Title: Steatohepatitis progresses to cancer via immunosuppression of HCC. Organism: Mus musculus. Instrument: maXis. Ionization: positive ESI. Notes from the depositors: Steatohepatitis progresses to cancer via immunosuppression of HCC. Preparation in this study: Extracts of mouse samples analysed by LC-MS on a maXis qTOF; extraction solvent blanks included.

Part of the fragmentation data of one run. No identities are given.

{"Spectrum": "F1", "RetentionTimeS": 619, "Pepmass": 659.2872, "mass_to_charge": [169.195, 192.083, 243.811, 243.927, 316.130, 337.240, 365.042, 366.181, 435.206, 437.311, 481.327, 496.222, 497.655, 639.519, 647.613, 657.455, 657.497, 659.290], "relInt": [8, 7, 10, 8, 8, 10, 8, 7, 7, 10, 9, 8, 8, 11, 8, 24, 11, 100]}

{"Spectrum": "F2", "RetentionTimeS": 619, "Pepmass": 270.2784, "mass_to_charge": [83.087, 85.095, 148.086, 158.958, 168.981, 174.992, 224.140, 226.065, 230.128, 231.154, 249.149, 251.001, 270.276], "relInt": [6, 6, 4, 5, 7, 5, 6, 6, 3, 5, 5, 6, 100]}

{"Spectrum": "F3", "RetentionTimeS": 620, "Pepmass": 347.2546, "mass_to_charge": [174.956, 199.094, 212.203, 222.913, 240.231, 242.950, 264.226, 266.251, 269.210, 290.286, 305.718, 307.279, 314.159, 329.173, 340.211, 340.382, 345.162, 347.253], "relInt": [8, 7, 11, 10, 5, 7, 5, 5, 6, 5, 11, 8, 5, 8, 6, 7, 7, 100]}

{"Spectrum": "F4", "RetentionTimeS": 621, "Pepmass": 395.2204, "mass_to_charge": [174.991, 177.003, 179.012, 184.984, 188.016, 189.010, 199.026, 231.053, 331.171, 332.175, 349.187, 351.190, 354.190, 367.199, 369.194, 372.202, 374.201, 393.308], "relInt": [26, 37, 14, 19, 16, 39, 27, 17, 27, 19, 72, 22, 21, 55, 20, 100, 21, 20]}

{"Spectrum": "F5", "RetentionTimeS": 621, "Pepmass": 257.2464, "mass_to_charge": [85.104, 90.976, 99.122, 103.070, 111.082, 129.069, 135.107, 139.109, 145.127, 149.133, 159.135, 218.146, 239.158, 240.267, 252.904], "relInt": [37, 39, 65, 56, 30, 43, 48, 35, 100, 46, 81, 59, 63, 48, 48]}

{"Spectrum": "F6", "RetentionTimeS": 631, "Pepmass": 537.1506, "mass_to_charge": [223.068, 225.044, 266.998, 283.049, 285.007, 287.008, 299.059, 301.057, 355.070, 356.072, 371.100, 372.100, 373.105, 435.242, 449.231, 465.299, 508.242, 535.267], "relInt": [60, 25, 20, 15, 42, 16, 33, 18, 50, 24, 100, 29, 20, 16, 19, 15, 18, 68]}

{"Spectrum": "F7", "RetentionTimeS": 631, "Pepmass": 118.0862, "mass_to_charge": [101.057, 118.085], "relInt": [3, 100]}

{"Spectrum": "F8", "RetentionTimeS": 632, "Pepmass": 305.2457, "mass_to_charge": [92.056, 101.073, 113.059, 117.073, 123.075, 145.094, 148.086, 168.869, 192.972, 236.865, 248.222, 260.894, 265.037, 265.263, 268.169, 286.092, 303.116, 305.244], "relInt": [5, 5, 7, 4, 6, 6, 6, 3, 4, 3, 4, 6, 5, 5, 5, 4, 4, 100]}

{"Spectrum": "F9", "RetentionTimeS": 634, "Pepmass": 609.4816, "mass_to_charge": [104.108, 144.064, 149.102, 184.072, 224.104, 275.889, 284.186, 327.160, 327.226, 327.814, 328.170, 328.233, 423.378, 445.395, 449.081, 606.456, 607.252, 607.456], "relInt": [6, 3, 2, 15, 3, 3, 2, 3, 100, 3, 2, 13, 4, 2, 2, 15, 2, 6]}

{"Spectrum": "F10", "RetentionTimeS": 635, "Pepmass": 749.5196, "mass_to_charge": [167.067, 184.069, 202.968, 204.092, 215.114, 253.017, 283.275, 337.235, 351.874, 391.279, 422.318, 423.186, 435.275, 438.216, 566.850, 710.544, 747.525, 749.513], "relInt": [11, 23, 13, 12, 11, 13, 10, 35, 14, 15, 12, 11, 46, 10, 11, 13, 24, 100]}

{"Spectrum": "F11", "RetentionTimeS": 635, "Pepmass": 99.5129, "mass_to_charge": [79.000, 88.005, 89.006, 97.011, 98.009], "relInt": [14, 54, 16, 100, 20]}

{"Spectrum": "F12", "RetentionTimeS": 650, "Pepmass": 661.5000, "mass_to_charge": [132.057, 184.891, 190.157, 287.110, 323.183, 337.233, 338.239, 339.237, 342.145, 347.257, 348.263, 361.263, 383.287, 520.469, 597.047, 659.354, 659.475, 661.500], "relInt": [4, 4, 4, 4, 5, 54, 23, 4, 4, 8, 5, 3, 4, 4, 4, 5, 4, 100]}

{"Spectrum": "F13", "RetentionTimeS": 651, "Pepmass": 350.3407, "mass_to_charge": [88.113, 97.106, 119.087, 137.088, 151.114, 155.955, 186.111, 216.924, 231.083, 241.907, 257.907, 264.271, 266.248, 277.928, 280.273, 291.108, 319.147, 350.338], "relInt": [10, 8, 7, 7, 10, 6, 7, 6, 7, 6, 12, 9, 8, 7, 6, 8, 7, 100]}

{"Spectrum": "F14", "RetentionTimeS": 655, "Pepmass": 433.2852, "mass_to_charge": [151.074, 188.104, 198.992, 202.118, 203.113, 204.116, 216.138, 217.137, 228.138, 231.147, 348.182, 361.310, 372.193, 375.206, 377.214, 389.305, 417.414, 433.288], "relInt": [15, 8, 8, 7, 11, 7, 26, 16, 8, 28, 7, 9, 9, 22, 15, 13, 8, 100]}

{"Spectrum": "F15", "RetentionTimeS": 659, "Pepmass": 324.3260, "mass_to_charge": [102.969, 128.102, 135.114, 137.059, 156.146, 163.150, 167.003, 171.116, 203.864, 210.884, 214.906, 220.867, 230.889, 238.880, 242.823, 294.285, 309.034, 324.327], "relInt": [15, 14, 15, 12, 15, 14, 13, 12, 12, 12, 12, 11, 10, 15, 11, 18, 14, 100]}

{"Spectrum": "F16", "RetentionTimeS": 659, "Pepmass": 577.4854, "mass_to_charge": [95.084, 123.116, 132.983, 160.126, 175.109, 201.951, 203.123, 279.232, 302.868, 368.274, 391.382, 479.250, 529.232, 557.469, 575.338, 575.368, 575.452, 577.482], "relInt": [25, 19, 13, 17, 14, 23, 16, 13, 16, 17, 17, 13, 17, 25, 13, 13, 13, 100]}

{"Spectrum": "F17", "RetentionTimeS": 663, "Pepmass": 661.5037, "mass_to_charge": [161.099, 187.120, 197.134, 231.169, 253.250, 259.858, 311.311, 323.261, 370.210, 522.493, 524.506, 541.412, 566.878, 650.164, 658.480, 659.487, 659.553, 661.499], "relInt": [4, 5, 4, 4, 4, 4, 4, 5, 4, 21, 7, 4, 5, 5, 4, 8, 5, 100]}

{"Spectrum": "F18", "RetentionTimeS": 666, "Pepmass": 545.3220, "mass_to_charge": [125.134, 151.075, 160.124, 165.088, 203.977, 204.090, 222.989, 239.192, 249.064, 264.020, 417.381, 464.197, 498.688, 521.864, 528.376, 542.424, 543.298, 543.385], "relInt": [24, 20, 23, 29, 28, 27, 21, 20, 24, 24, 27, 25, 26, 21, 24, 21, 55, 100]}

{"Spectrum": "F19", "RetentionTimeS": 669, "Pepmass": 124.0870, "mass_to_charge": [79.999, 96.044, 101.944, 107.058, 124.089], "relInt": [3, 2, 2, 3, 100]}

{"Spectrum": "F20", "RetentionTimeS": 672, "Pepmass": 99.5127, "mass_to_charge": [78.997, 88.006, 89.002, 97.010], "relInt": [8, 49, 16, 100]}

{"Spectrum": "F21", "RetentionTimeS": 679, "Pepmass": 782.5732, "mass_to_charge": [86.097, 107.085, 157.132, 184.073, 202.125, 251.131, 308.254, 398.380, 429.344, 615.463, 644.467, 721.470, 779.524, 780.149, 780.512, 780.569, 780.626, 782.574], "relInt": [5, 3, 7, 100, 4, 3, 5, 3, 3, 5, 5, 4, 7, 4, 7, 3, 4, 32]}

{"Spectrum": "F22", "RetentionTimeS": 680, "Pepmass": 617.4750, "mass_to_charge": [84.047, 145.105, 173.099, 181.108, 184.884, 199.107, 248.930, 264.267, 284.294, 309.206, 328.011, 337.242, 527.469, 533.943, 579.499, 614.560, 615.451, 617.477], "relInt": [5, 5, 5, 5, 6, 5, 6, 6, 6, 5, 6, 8, 6, 7, 6, 6, 6, 100]}

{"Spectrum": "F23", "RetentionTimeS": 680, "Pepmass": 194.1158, "mass_to_charge": [85.075, 135.046, 136.077, 141.067, 153.952, 169.953, 178.090, 188.953, 194.118], "relInt": [11, 22, 14, 7, 4, 6, 6, 8, 100]}

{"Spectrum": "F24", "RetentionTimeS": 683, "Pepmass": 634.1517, "mass_to_charge": [167.058, 207.029, 224.064, 225.039, 226.043, 227.044, 282.050, 285.009, 287.005, 300.060, 356.069, 357.056, 358.067, 371.092, 373.096, 374.094, 375.103, 634.150], "relInt": [6, 8, 11, 6, 8, 10, 5, 7, 9, 6, 6, 8, 14, 9, 8, 8, 5, 100]}

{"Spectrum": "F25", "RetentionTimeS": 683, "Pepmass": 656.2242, "mass_to_charge": [86.101, 184.886, 198.129, 201.162, 244.211, 260.142, 371.094, 397.388, 426.358, 445.128, 495.212, 640.971, 653.117, 653.404, 654.004, 654.405, 654.501, 656.228], "relInt": [15, 14, 14, 11, 15, 14, 20, 23, 11, 16, 13, 13, 14, 17, 15, 15, 16, 100]}

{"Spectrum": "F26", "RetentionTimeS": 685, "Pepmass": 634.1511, "mass_to_charge": [216.139, 223.060, 225.044, 285.010, 286.008, 287.009, 301.055, 303.237, 357.069, 362.026, 371.089, 372.107, 374.111, 376.097, 387.994, 494.486, 631.495, 634.146], "relInt": [22, 15, 19, 10, 9, 28, 12, 10, 18, 9, 19, 9, 11, 15, 9, 15, 9, 100]}

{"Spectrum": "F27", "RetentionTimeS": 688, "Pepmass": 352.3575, "mass_to_charge": [88.112, 93.071, 121.100, 137.048, 151.148, 195.175, 198.186, 200.090, 228.229, 282.837, 305.013, 307.193, 313.382, 319.291, 330.944, 350.207, 350.836, 352.353], "relInt": [10, 8, 10, 9, 9, 9, 12, 8, 9, 12, 9, 12, 9, 14, 10, 8, 10, 100]}

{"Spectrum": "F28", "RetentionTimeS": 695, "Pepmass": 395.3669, "mass_to_charge": [115.963, 130.074, 131.085, 136.123, 145.103, 147.119, 148.117, 159.125, 165.132, 171.118, 175.142, 241.198, 255.228, 278.895, 310.804, 350.205, 364.789, 395.364], "relInt": [8, 7, 6, 7, 13, 19, 6, 9, 7, 7, 7, 9, 6, 6, 9, 6, 6, 100]}

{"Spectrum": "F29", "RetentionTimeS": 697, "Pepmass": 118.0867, "mass_to_charge": [115.009, 118.086], "relInt": [6, 100]}

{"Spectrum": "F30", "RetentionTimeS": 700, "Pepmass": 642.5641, "mass_to_charge": [139.110, 289.080, 299.204, 299.257, 299.289, 300.264, 343.221, 455.195, 464.731, 594.195, 597.518, 598.499, 630.615, 639.439, 640.413, 640.492, 640.904, 642.562], "relInt": [22, 12, 13, 70, 12, 31, 13, 12, 14, 13, 54, 35, 12, 14, 46, 19, 27, 100]}

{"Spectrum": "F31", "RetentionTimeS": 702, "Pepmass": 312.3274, "mass_to_charge": [119.085, 137.045, 147.008, 172.033, 184.887, 207.100, 213.114, 214.997, 219.097, 238.847, 252.874, 270.283, 272.878, 293.244, 310.164, 310.272, 310.312, 312.327], "relInt": [6, 11, 6, 8, 5, 10, 8, 10, 6, 6, 7, 9, 6, 6, 6, 8, 10, 100]}

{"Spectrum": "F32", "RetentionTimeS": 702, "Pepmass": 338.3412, "mass_to_charge": [85.104, 95.086, 114.091, 125.130, 158.154, 170.994, 179.104, 202.120, 231.041, 248.844, 250.918, 271.117, 275.903, 280.905, 316.134, 321.312, 336.327, 338.338], "relInt": [16, 10, 15, 13, 13, 11, 10, 10, 10, 14, 11, 32, 12, 11, 12, 10, 11, 100]}

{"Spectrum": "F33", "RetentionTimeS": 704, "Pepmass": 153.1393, "mass_to_charge": [92.903, 135.029, 153.138], "relInt": [8, 6, 100]}

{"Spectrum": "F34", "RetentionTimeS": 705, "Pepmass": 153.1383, "mass_to_charge": [135.923, 153.139], "relInt": [7, 100]}

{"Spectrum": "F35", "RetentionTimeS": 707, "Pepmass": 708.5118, "mass_to_charge": [184.068, 251.043, 327.082, 383.132, 439.200, 440.205, 466.126, 495.267, 496.273, 551.321, 552.330, 607.397, 608.393, 645.541, 663.455, 664.456, 665.457, 708.515], "relInt": [21, 9, 11, 20, 19, 15, 10, 62, 21, 49, 23, 38, 24, 9, 64, 35, 12, 100]}

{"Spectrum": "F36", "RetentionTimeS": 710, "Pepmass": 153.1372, "mass_to_charge": [84.081, 111.076, 114.058, 133.931, 142.967, 153.139], "relInt": [10, 5, 7, 7, 6, 100]}

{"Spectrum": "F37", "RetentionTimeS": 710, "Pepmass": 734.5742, "mass_to_charge": [133.085, 184.073, 264.269, 265.250, 282.277, 300.289, 301.296, 536.520, 537.518, 554.515, 555.520, 572.403, 572.524, 573.527, 574.532, 731.483, 731.549, 732.559], "relInt": [4, 36, 16, 11, 20, 11, 5, 6, 5, 38, 16, 4, 100, 44, 7, 4, 4, 14]}

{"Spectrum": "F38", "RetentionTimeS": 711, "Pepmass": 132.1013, "mass_to_charge": [86.097, 88.005, 97.010, 100.012, 111.023, 112.018, 120.025, 121.969, 129.006, 132.100], "relInt": [74, 7, 21, 9, 10, 9, 17, 5, 8, 100]}

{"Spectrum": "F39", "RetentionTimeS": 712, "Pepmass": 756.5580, "mass_to_charge": [93.069, 183.125, 184.073, 185.076, 230.146, 244.184, 249.957, 447.817, 477.191, 502.319, 503.332, 523.345, 691.327, 695.107, 732.766, 754.541, 755.013, 756.558], "relInt": [2, 2, 10, 2, 2, 2, 2, 2, 2, 2, 2, 2, 2, 2, 2, 4, 2, 100]}

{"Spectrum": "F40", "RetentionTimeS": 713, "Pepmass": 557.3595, "mass_to_charge": [125.135, 251.114, 276.192, 284.902, 297.110, 351.145, 357.222, 365.174, 377.183, 390.207, 404.234, 419.219, 420.230, 513.388, 543.347, 554.433, 555.480, 557.359], "relInt": [11, 12, 12, 10, 19, 21, 10, 18, 13, 10, 10, 35, 38, 10, 10, 10, 10, 100]}

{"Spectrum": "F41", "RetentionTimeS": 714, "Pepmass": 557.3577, "mass_to_charge": [107.088, 145.068, 190.905, 226.045, 274.950, 284.218, 352.155, 365.172, 416.745, 418.234, 419.215, 420.231, 421.224, 435.257, 463.226, 489.291, 517.311, 557.360], "relInt": [12, 8, 8, 8, 10, 8, 14, 9, 8, 9, 29, 14, 9, 10, 8, 18, 11, 100]}

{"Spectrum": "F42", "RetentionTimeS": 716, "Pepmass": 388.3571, "mass_to_charge": [80.946, 95.087, 105.073, 107.967, 122.093, 123.116, 148.014, 184.885, 185.168, 187.150, 215.038, 230.029, 238.910, 247.034, 353.266, 354.852, 386.303, 388.361], "relInt": [8, 19, 27, 8, 13, 9, 9, 11, 11, 10, 7, 7, 9, 7, 7, 11, 7, 100]}

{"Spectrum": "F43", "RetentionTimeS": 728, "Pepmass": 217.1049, "mass_to_charge": [80.950, 90.979, 135.931, 143.068, 143.960, 151.941, 174.937, 174.955, 176.945, 192.875, 192.954, 200.097, 217.103], "relInt": [11, 7, 9, 9, 16, 15, 15, 10, 14, 10, 7, 12, 100]}

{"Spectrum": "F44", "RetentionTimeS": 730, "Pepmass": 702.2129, "mass_to_charge": [223.063, 225.043, 266.998, 281.050, 285.009, 297.083, 299.061, 355.069, 356.069, 357.067, 359.027, 371.099, 372.100, 373.100, 429.088, 430.086, 445.120, 446.119], "relInt": [61, 26, 10, 11, 22, 27, 44, 55, 19, 11, 26, 100, 34, 17, 28, 11, 63, 25]}

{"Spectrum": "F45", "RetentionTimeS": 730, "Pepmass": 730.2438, "mass_to_charge": [87.044, 107.091, 184.072, 222.952, 371.100, 390.193, 395.350, 520.132, 685.441, 686.441, 725.677, 727.332, 727.411, 727.476, 727.978, 728.430, 728.479, 730.244], "relInt": [8, 10, 14, 8, 12, 9, 12, 8, 11, 23, 8, 9, 9, 100, 66, 14, 37, 52]}

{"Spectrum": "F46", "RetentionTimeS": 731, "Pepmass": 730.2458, "mass_to_charge": [119.085, 130.996, 179.162, 184.073, 184.971, 207.031, 226.116, 371.113, 465.228, 473.128, 489.060, 669.575, 706.145, 726.383, 727.475, 727.976, 728.482, 730.249], "relInt": [8, 6, 6, 25, 7, 8, 8, 6, 6, 9, 7, 9, 9, 8, 100, 75, 29, 19]}

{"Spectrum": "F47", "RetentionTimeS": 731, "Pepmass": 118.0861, "mass_to_charge": [76.935, 118.085], "relInt": [19, 100]}

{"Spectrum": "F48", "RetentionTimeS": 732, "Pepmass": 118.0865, "mass_to_charge": [76.935, 118.086], "relInt": [7, 100]}

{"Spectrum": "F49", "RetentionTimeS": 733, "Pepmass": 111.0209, "mass_to_charge": [78.998, 88.005, 93.003, 93.111, 97.010, 98.008, 99.008, 100.015, 101.014, 106.014, 107.014, 109.020, 109.079], "relInt": [11, 77, 11, 15, 100, 41, 12, 63, 14, 47, 13, 43, 5]}

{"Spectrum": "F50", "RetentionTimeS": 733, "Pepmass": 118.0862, "mass_to_charge": [99.101, 118.086], "relInt": [14, 100]}

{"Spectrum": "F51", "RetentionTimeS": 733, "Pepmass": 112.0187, "mass_to_charge": [79.000, 88.004, 89.002, 91.009, 97.009, 98.005, 100.013, 101.011, 106.007, 109.019, 110.015], "relInt": [13, 56, 28, 7, 58, 25, 31, 11, 12, 100, 22]}

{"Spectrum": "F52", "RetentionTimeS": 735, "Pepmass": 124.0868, "mass_to_charge": [116.974, 124.086], "relInt": [1, 100]}

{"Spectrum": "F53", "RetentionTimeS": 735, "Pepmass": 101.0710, "mass_to_charge": [98.009, 101.071], "relInt": [9, 100]}

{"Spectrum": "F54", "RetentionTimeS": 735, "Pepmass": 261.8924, "mass_to_charge": [133.968, 173.094, 187.000, 187.070, 189.089, 198.869, 199.033, 221.867, 237.159, 238.002, 243.883, 261.896], "relInt": [52, 55, 55, 64, 79, 82, 52, 82, 100, 64, 58, 100]}

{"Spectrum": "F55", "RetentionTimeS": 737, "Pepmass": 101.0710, "mass_to_charge": [98.008, 101.071], "relInt": [13, 100]}

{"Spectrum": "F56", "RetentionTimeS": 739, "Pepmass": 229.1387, "mass_to_charge": [129.970, 138.092, 138.978, 150.066, 168.037, 170.069, 187.028, 189.113, 190.914, 212.113, 229.139], "relInt": [9, 11, 13, 13, 9, 15, 11, 10, 8, 13, 100]}

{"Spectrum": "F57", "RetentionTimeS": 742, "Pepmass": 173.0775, "mass_to_charge": [110.915, 128.106, 128.143, 129.132, 130.062, 147.087, 151.944, 155.972, 169.954, 173.078], "relInt": [6, 16, 5, 10, 15, 6, 5, 4, 8, 100]}

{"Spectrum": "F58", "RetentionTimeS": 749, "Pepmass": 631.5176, "mass_to_charge": [80.947, 178.129, 226.055, 263.239, 269.146, 284.056, 284.807, 356.074, 366.181, 383.174, 423.381, 569.440, 586.044, 628.422, 628.490, 628.530, 629.460, 631.518], "relInt": [8, 8, 8, 8, 8, 8, 8, 8, 9, 12, 12, 8, 11, 9, 23, 23, 17, 100]}

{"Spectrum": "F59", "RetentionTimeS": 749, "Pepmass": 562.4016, "mass_to_charge": [95.090, 251.045, 307.108, 363.168, 364.173, 419.233, 475.296, 476.291, 517.344, 518.346, 559.399, 559.465, 559.518, 559.885, 560.114, 560.307, 560.519, 562.409], "relInt": [13, 97, 64, 86, 14, 26, 100, 38, 42, 46, 41, 25, 38, 20, 15, 23, 25, 79]}

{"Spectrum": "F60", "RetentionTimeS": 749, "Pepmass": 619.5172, "mass_to_charge": [101.071, 123.020, 147.111, 162.996, 190.010, 337.319, 339.341, 363.852, 552.702, 573.529, 574.535, 616.488, 617.304, 617.401, 617.467, 617.505, 617.558, 619.516], "relInt": [37, 4, 4, 4, 4, 9, 8, 5, 5, 15, 6, 5, 5, 9, 6, 8, 6, 100]}

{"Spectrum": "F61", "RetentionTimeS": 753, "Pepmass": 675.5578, "mass_to_charge": [84.080, 117.092, 133.104, 135.118, 151.095, 235.165, 283.260, 336.984, 357.277, 478.732, 552.010, 640.546, 672.403, 672.552, 672.974, 673.485, 673.531, 673.989], "relInt": [27, 21, 41, 26, 23, 26, 24, 26, 100, 25, 23, 22, 37, 30, 48, 35, 30, 32]}

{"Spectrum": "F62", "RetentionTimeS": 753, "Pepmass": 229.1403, "mass_to_charge": [115.970, 120.980, 124.088, 145.951, 158.155, 163.964, 170.096, 184.890, 186.979, 188.979, 189.116, 190.901, 204.992, 229.141], "relInt": [5, 4, 5, 8, 4, 7, 3, 22, 5, 3, 3, 6, 3, 100]}

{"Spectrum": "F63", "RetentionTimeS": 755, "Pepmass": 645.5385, "mass_to_charge": [251.191, 355.065, 357.070, 371.096, 435.833, 443.305, 508.204, 597.529, 641.906, 642.419, 642.496, 642.545, 643.155, 643.374, 643.436, 643.543, 643.953, 645.531], "relInt": [2, 2, 2, 3, 2, 4, 2, 2, 2, 2, 4, 3, 2, 2, 3, 2, 2, 100]}

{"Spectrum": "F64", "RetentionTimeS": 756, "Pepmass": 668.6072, "mass_to_charge": [86.096, 200.885, 206.142, 339.335, 371.167, 387.341, 469.328, 475.280, 524.484, 581.970, 609.514, 623.556, 624.560, 631.222, 651.431, 665.440, 666.416, 666.456], "relInt": [18, 16, 16, 74, 14, 44, 20, 17, 27, 17, 18, 100, 76, 15, 15, 15, 16, 27]}

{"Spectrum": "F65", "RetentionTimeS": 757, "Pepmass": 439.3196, "mass_to_charge": [130.997, 135.110, 167.087, 173.020, 174.025, 184.892, 187.110, 204.110, 226.947, 251.123, 281.820, 303.081, 327.816, 339.139, 374.721, 437.213, 437.352, 439.318], "relInt": [4, 7, 7, 47, 10, 5, 7, 5, 3, 6, 4, 6, 4, 3, 6, 11, 8, 100]}

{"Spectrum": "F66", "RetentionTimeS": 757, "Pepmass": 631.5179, "mass_to_charge": [90.975, 91.051, 99.041, 164.921, 222.085, 284.818, 296.877, 308.222, 355.074, 371.109, 475.425, 572.687, 585.521, 610.543, 628.476, 629.476, 629.514, 631.519], "relInt": [4, 5, 4, 7, 5, 5, 5, 5, 8, 5, 4, 5, 5, 4, 11, 7, 5, 100]}

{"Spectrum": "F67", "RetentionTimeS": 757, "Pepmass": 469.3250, "mass_to_charge": [80.951, 104.993, 105.070, 117.052, 138.913, 146.053, 147.992, 191.002, 215.078, 321.914, 402.791, 409.307, 427.318, 448.451, 449.265, 467.198, 467.233, 469.320], "relInt": [7, 13, 7, 7, 6, 6, 8, 10, 9, 9, 7, 12, 9, 10, 8, 7, 7, 100]}

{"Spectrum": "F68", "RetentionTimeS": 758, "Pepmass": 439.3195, "mass_to_charge": [150.965, 151.076, 165.153, 173.020, 174.026, 182.874, 191.025, 207.097, 252.099, 292.121, 298.336, 314.172, 374.748, 377.743, 386.065, 387.778, 437.333, 439.313], "relInt": [6, 6, 6, 50, 7, 6, 6, 6, 6, 6, 7, 5, 9, 8, 9, 6, 6, 100]}

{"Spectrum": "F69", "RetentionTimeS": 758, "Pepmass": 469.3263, "mass_to_charge": [104.994, 167.030, 170.089, 184.887, 186.125, 190.905, 256.915, 284.810, 352.800, 368.184, 383.254, 407.259, 409.298, 410.303, 414.143, 446.893, 466.512, 469.324], "relInt": [18, 15, 11, 27, 10, 25, 10, 17, 11, 12, 9, 11, 12, 18, 13, 11, 12, 100]}

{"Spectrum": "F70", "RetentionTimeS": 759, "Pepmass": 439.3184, "mass_to_charge": [95.090, 101.071, 123.042, 149.024, 155.142, 163.052, 173.019, 183.987, 184.888, 261.157, 297.242, 309.118, 375.019, 376.847, 384.303, 414.836, 437.253, 439.316], "relInt": [6, 6, 5, 6, 7, 6, 25, 6, 16, 8, 6, 6, 10, 8, 6, 6, 7, 100]}

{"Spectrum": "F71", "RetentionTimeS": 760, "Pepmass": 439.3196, "mass_to_charge": [135.112, 139.154, 150.139, 159.066, 165.077, 173.021, 174.027, 191.031, 205.173, 217.146, 254.912, 324.797, 352.769, 398.353, 399.847, 401.096, 416.746, 439.317], "relInt": [15, 14, 18, 12, 14, 49, 12, 23, 22, 11, 15, 18, 14, 12, 12, 15, 13, 100]}

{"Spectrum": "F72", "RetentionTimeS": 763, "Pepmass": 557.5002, "mass_to_charge": [101.069, 137.131, 168.035, 177.093, 184.884, 242.842, 272.919, 301.224, 304.188, 313.277, 343.803, 387.806, 406.221, 431.359, 533.354, 555.013, 555.086, 557.499], "relInt": [3, 2, 2, 3, 2, 2, 2, 2, 2, 2, 2, 2, 2, 2, 4, 2, 2, 100]}

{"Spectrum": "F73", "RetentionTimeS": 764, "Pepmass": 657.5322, "mass_to_charge": [221.089, 232.142, 251.017, 268.259, 271.963, 307.019, 340.978, 350.139, 357.049, 387.330, 524.346, 524.411, 611.565, 636.927, 637.997, 654.451, 654.944, 657.533], "relInt": [3, 4, 3, 3, 3, 3, 3, 4, 3, 3, 3, 4, 6, 5, 4, 8, 5, 100]}

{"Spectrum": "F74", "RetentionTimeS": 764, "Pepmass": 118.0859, "mass_to_charge": [102.960, 118.085], "relInt": [13, 100]}
